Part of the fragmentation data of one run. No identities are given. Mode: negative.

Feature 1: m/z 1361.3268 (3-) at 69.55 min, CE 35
Ion m/z;I(rel)
897.4268;20
1019.5050;14
1362.8458;100
1479.1544;17

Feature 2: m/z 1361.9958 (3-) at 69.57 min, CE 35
Ion m/z;I(rel)
981.4231;16
1151.5756;20
1331.0667;27
1343.5197;100

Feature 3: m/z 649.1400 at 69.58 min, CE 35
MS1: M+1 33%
Ion m/z;I(rel)
342.1241;5
525.3742;4
526.3950;8
529.4839;5
561.4698;7
562.6018;8
569.4470;5
587.7525;6
588.8701;4
595.4101;55
596.4717;13
604.0986;23
604.9770;4
606.2991;100
613.3546;62
614.1250;7
617.4214;6
631.2608;26

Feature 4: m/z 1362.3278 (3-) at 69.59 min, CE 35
Ion m/z;I(rel)
431.0459;54
879.6865;28
1169.7607;65
1332.1063;28
1333.3748;100

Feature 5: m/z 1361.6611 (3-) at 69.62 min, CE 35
Ion m/z;I(rel)
713.4971;75
1188.4487;100
1219.2334;23
1231.7849;29
1240.7261;47

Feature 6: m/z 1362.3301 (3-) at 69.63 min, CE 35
Ion m/z;I(rel)
723.2982;39
993.7974;91
1042.4684;55
1200.9417;100
1273.7888;21
1311.6827;45
1318.8397;18
1329.7322;98
1343.9969;63
1344.9644;75

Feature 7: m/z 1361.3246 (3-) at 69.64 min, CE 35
Ion m/z;I(rel)
1242.5884;67
1270.6196;100

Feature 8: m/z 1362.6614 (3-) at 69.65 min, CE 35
Ion m/z;I(rel)
783.2747;95
1343.6375;100

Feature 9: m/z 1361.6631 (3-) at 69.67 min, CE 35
Ion m/z;I(rel)
1263.3619;100

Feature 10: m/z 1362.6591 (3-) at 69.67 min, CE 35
Ion m/z;I(rel)
1032.4802;49
1072.2742;30
1276.2952;12
1313.1182;86
1318.5134;43
1326.7281;100
1344.2526;26
1564.8998;50

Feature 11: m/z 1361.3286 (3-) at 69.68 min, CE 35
Ion m/z;I(rel)
962.5753;67
1342.9459;100

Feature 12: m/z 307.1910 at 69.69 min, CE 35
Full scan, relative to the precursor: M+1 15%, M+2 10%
Ion m/z;I(rel)
185.0910;25
209.1728;11
211.1917;5
235.1308;60
289.2010;100

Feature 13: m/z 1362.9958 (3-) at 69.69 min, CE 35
Ion m/z;I(rel)
767.5490;18
1198.7972;37
1288.8777;26
1318.5554;16
1333.5338;73
1338.3344;61
1342.0292;100
1395.2507;16

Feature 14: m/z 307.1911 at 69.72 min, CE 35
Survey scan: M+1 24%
Ion m/z;I(rel)
120.9649;5
185.0821;26
209.1962;12
211.1224;7
235.1871;64
289.2201;100

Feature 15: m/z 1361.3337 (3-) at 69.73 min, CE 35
Ion m/z;I(rel)
602.6218;41
1087.2587;100

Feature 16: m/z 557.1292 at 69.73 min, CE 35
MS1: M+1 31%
Ion m/z;I(rel)
513.1801;100
539.1184;6

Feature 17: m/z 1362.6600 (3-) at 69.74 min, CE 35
Ion m/z;I(rel)
1078.5730;100
1343.5894;75

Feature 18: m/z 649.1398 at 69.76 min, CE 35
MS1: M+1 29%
Ion m/z;I(rel)
446.7869;5
492.1782;5
512.3135;6
523.7299;13
524.4440;17
595.4642;21
603.3447;18
605.2435;100
613.3493;13
616.2770;20
617.2009;5
631.3410;8

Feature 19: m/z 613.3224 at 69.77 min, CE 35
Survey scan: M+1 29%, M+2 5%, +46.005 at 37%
Ion m/z;I(rel)
359.2519;5
569.4283;6
595.3268;100

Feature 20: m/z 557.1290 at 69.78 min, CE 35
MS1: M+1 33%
Ion m/z;I(rel)
513.2649;100

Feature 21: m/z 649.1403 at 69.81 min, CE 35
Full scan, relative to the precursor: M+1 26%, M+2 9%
Ion m/z;I(rel)
523.3748;7
524.4224;23
525.2607;4
575.2394;4
587.7264;6
595.4572;31
602.3071;5
603.1840;10
605.3063;100
613.2991;23
616.3029;8
617.2726;6
631.0620;14

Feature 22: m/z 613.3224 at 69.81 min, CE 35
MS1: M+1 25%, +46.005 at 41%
Ion m/z;I(rel)
211.2162;5
359.3577;4
447.4219;5
569.3560;5
595.3703;100

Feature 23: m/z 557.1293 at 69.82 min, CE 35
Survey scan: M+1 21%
Ion m/z;I(rel)
471.2104;5
513.1868;100
539.5428;9

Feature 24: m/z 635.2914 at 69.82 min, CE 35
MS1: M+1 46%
Ion m/z;I(rel)
181.1445;5
257.1113;18
275.1680;100
299.1470;18
359.3022;22
575.3466;8
589.3534;8
617.2966;7

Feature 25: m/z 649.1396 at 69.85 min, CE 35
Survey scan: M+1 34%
Ion m/z;I(rel)
511.0241;10
523.0623;4
524.2874;6
587.4045;8
595.5718;18
605.3514;100
613.3192;12
615.4553;8
616.4275;6
617.4117;5
631.1788;11

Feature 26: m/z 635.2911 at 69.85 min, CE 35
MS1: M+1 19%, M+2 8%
Ion m/z;I(rel)
256.9556;20
274.0291;6
275.1110;100
299.1627;22
359.3414;13
593.1024;6
617.3452;7

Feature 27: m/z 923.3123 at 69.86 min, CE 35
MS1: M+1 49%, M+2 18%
Ion m/z;I(rel)
727.2845;100
781.2283;6
875.2762;7
905.0811;18

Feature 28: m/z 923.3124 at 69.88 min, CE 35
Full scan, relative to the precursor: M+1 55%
Ion m/z;I(rel)
551.2021;4
725.1458;4
727.2834;100
781.1093;5
875.3261;7
905.0216;6

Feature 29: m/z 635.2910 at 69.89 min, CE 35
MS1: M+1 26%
Ion m/z;I(rel)
213.1568;5
256.9396;25
275.0360;100
284.1441;5
299.1652;28
323.2847;6
359.3395;14
505.2294;6
559.3975;6
588.8325;6
593.2864;10
616.6825;4
617.3011;5

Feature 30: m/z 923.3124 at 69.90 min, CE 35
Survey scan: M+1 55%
Ion m/z;I(rel)
552.1882;4
727.3729;38
728.2906;100
782.3511;11
876.1962;8
906.0148;17

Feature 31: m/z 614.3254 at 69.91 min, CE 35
Ion m/z;I(rel)
211.1629;6
243.0858;8
269.1751;7
317.2386;8
360.4291;12
402.7805;5
427.2958;6
448.2183;13
483.1330;5
542.4675;5
569.1277;7
576.9791;9
593.2433;5
595.3188;40
596.4921;100

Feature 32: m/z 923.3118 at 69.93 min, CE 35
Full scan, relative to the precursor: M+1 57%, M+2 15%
Ion m/z;I(rel)
501.2302;5
726.7774;10
727.4061;100
781.2073;7
875.3149;10
905.1476;10

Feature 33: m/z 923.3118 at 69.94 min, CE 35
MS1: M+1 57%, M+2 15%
Ion m/z;I(rel)
552.2285;5
726.2949;6
727.3226;49
728.2804;100
875.3589;4
876.2595;14
877.8781;5
888.1888;5
906.1140;8

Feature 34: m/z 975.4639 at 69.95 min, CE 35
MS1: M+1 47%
Ion m/z;I(rel)
275.0157;19
290.9548;5
309.0989;100
840.3831;9
845.4496;10
887.2731;4
893.0941;5
895.3939;8
948.0336;4
957.4650;47

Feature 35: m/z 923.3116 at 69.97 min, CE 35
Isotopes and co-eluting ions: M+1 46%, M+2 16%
Ion m/z;I(rel)
709.4273;5
727.3267;87
728.2469;100
782.3260;4
876.1599;5
905.3364;11
906.1723;9

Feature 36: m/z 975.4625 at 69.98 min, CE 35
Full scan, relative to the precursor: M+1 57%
Ion m/z;I(rel)
291.1014;6
309.0500;100
417.3895;4
473.2935;10
583.1557;5
860.1784;4
929.2564;8
937.5598;8
952.6843;5
957.3828;26

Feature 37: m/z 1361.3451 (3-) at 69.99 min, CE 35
Ion m/z;I(rel)
1322.6396;46
1363.7682;100

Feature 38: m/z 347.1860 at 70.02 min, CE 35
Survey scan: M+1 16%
Ion m/z;I(rel)
303.2119;100
329.2198;9

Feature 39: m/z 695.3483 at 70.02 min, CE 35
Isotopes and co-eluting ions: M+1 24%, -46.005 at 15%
Ion m/z;I(rel)
397.2717;9
501.3192;6
536.9045;8
601.6481;6
603.5169;7
609.1014;5
619.3920;9
631.0103;19
632.3956;5
635.5767;5
649.1793;100
651.4931;24
653.6673;6
659.3189;14
663.4590;8
677.0741;10
678.6756;5
689.5856;10

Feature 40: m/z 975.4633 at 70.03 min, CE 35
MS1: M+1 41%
Ion m/z;I(rel)
275.1526;14
309.2451;100
351.4201;17
813.5512;17
840.9632;20
895.2431;10
913.3264;22
914.0880;9
929.3058;6
931.6718;10
933.3516;9
943.7185;10
949.0346;6
953.4062;20
957.2812;56
957.9619;6
958.7241;17
960.2000;6

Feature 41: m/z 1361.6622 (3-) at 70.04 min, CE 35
Ion m/z;I(rel)
1243.5748;100

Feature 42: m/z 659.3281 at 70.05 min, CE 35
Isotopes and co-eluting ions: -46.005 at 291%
Ion m/z;I(rel)
323.2405;22
345.3774;13
357.2412;11
371.1744;15
389.0873;39
493.2797;19
537.3449;12
555.3109;68
572.7276;11
583.3326;56
595.3696;44
601.7635;11
613.1947;45
615.3176;40
621.1379;14
627.1411;79
639.0577;11
641.1085;100

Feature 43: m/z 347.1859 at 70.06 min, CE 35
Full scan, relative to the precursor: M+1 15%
Ion m/z;I(rel)
257.2547;4
303.2292;100
329.3029;6

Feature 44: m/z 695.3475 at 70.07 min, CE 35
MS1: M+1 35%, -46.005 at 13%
Ion m/z;I(rel)
397.3338;6
613.0731;7
631.0595;30
633.3140;5
640.9719;8
649.1941;100
651.4009;16
663.3141;22
677.4787;9

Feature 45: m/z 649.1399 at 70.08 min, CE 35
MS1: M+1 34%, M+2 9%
Ion m/z;I(rel)
275.1695;7
397.2437;41
398.1742;16
415.4364;28
427.2393;7
494.6581;8
517.9252;8
525.3034;8
526.3625;7
573.8426;10
595.5065;32
603.4030;7
604.4965;17
605.4381;13
606.3869;100
613.4422;21
617.5677;8
631.5108;26

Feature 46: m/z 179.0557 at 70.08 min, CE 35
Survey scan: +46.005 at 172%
Ion m/z;I(rel)
87.0420;4
89.0000;12
116.9062;6
118.9268;19
140.8819;7
143.0771;15
160.9662;95
163.9633;100

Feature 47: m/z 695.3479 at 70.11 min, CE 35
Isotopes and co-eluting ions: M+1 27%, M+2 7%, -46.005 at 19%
Ion m/z;I(rel)
396.9677;14
591.3663;6
631.1589;14
648.7960;9
649.3973;100
651.2028;6
663.2717;13
677.1828;8

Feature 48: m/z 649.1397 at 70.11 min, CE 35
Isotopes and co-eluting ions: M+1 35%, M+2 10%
Ion m/z;I(rel)
195.9377;13
257.1409;22
275.0878;19
397.1381;100
398.4116;15
415.1981;61
500.3063;12
509.1027;15
515.1644;12
527.5203;16
573.4898;12
587.5030;14
595.4642;46
604.5386;59
606.1562;95
613.1170;27
618.1646;16
631.3759;46

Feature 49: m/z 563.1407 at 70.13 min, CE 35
Ion m/z;I(rel)
269.1047;100
311.2102;4
365.3790;37
431.1697;19

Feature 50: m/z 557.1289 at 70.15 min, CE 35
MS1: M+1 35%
Ion m/z;I(rel)
511.0972;4
513.2602;100

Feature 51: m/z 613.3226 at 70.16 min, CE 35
Ion m/z;I(rel)
211.2241;5
295.3657;4
315.2429;5
341.1966;5
359.0283;4
447.0303;5
457.3121;4
567.5850;8
569.2490;14
595.4942;100

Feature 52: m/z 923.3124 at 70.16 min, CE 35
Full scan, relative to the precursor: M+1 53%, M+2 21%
Ion m/z;I(rel)
354.2785;5
563.5950;5
587.5991;4
697.1926;6
724.3393;5
727.1732;17
728.3196;48
729.2667;100
782.9557;5
783.7079;7
877.4124;27
879.2061;10
882.4117;4
907.3478;19

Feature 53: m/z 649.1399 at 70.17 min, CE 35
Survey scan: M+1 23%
Ion m/z;I(rel)
275.0729;15
305.1275;8
310.2908;5
325.2999;5
397.2475;47
415.4359;22
429.2492;11
497.5854;6
587.4933;28
591.4243;10
595.2667;19
603.4816;8
604.6459;8
605.5758;10
606.2776;100
614.3236;6
631.5555;36
632.8061;9

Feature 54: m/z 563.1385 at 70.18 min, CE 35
Ion m/z;I(rel)
269.0527;100
365.3308;30
431.2306;25

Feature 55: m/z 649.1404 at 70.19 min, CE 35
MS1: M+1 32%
Ion m/z;I(rel)
397.2161;9
605.2729;100

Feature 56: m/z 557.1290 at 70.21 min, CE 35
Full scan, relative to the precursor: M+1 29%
Ion m/z;I(rel)
513.2107;100

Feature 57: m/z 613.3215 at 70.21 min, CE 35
Ion m/z;I(rel)
295.1948;14
305.3296;7
316.9730;4
449.2512;5
471.4924;4
537.2894;6
566.9351;7
569.2299;11
581.2791;4
587.4028;5
595.3669;100
596.2232;7

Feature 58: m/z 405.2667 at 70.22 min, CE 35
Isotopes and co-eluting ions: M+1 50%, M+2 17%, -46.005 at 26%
Ion m/z;I(rel)
341.3186;32
359.2560;100
387.2593;19

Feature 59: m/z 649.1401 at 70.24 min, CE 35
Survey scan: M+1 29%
Ion m/z;I(rel)
275.0969;4
397.2270;8
472.2590;5
554.5046;5
573.5899;7
587.4979;8
595.3602;5
603.3574;4
605.2424;100
616.1658;5
617.3111;4
631.3843;10

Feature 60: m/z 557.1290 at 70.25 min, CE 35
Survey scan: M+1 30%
Ion m/z;I(rel)
511.0686;5
513.1867;100

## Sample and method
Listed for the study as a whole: Petroselinum crispum, blank sample
Instrument: LTQ-FT (Thermo Fisher Scientific)
Sample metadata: organism: Petroselinum crispum; treatment: cultivation shelf grown, 15N labeled; cultivar: Paramount; tissue: shoot
Project: LC-MS analysis of parsley
